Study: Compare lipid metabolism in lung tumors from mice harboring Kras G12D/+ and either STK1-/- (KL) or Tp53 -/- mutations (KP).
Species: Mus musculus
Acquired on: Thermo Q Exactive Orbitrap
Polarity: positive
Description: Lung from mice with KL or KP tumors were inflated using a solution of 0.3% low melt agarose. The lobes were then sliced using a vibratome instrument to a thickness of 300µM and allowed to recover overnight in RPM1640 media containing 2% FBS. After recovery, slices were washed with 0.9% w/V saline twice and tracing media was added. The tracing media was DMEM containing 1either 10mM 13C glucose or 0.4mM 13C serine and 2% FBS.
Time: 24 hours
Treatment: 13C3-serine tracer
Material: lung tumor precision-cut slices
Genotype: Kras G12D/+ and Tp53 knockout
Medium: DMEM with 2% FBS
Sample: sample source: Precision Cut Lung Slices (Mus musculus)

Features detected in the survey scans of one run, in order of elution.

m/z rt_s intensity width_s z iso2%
286.237 240 1.3e6 20 - -
258.206 240 7.5e5 21 1 -
531.338 241 3.3e6 18 1 4
487.374 242 6.0e5 19 1 -
368.181 242 5.5e5 21 - -
259.190 242 5.9e5 21 - -
268.226 243 1.5e6 21 - -
326.171 246 1.4e6 27 - -
317.189 251 1.1e6 9 - -
278.173 254 7.3e5 9 1 -
336.201 256 1.1e6 17 - -
309.215 256 1.6e6 8 1 -
287.233 256 1.6e6 8 1 -
346.281 257 5.6e5 8 1 -
311.196 258 9.3e5 6 1 -
472.132 258 8.8e5 12 1 -
265.189 259 2.7e6 7 1 -
302.255 260 7.6e5 7 1 -
299.162 260 1.2e6 8 1 -
353.232 261 1.0e6 7 1 -
317.211 261 1.9e6 7 1 -
299.200 261 8.7e5 7 1 -
354.166 261 6.5e5 9 1 -
375.214 262 1.9e6 6 1 -
335.221 262 1.8e6 7 1 -
370.258 262 6.2e5 8 1 -
389.131 262 1.5e6 9 1 -
465.169 262 9.5e5 6 - -
397.306 262 8.2e5 7 1 -
367.150 263 1.1e6 9 1 -
318.191 264 1.3e6 12 1 -
315.264 264 1.1e6 7 1 -
406.161 264 7.8e5 7 1 -
585.295 265 6.0e5 7 1 12
457.327 266 7.3e5 7 1 -
531.281 266 1.9e6 7 1 4
553.263 266 5.5e5 6 1 -
308.110 267 1.2e6 7 1 -
286.128 267 5.5e6 8 1 -
280.188 267 5.1e6 6 1 -
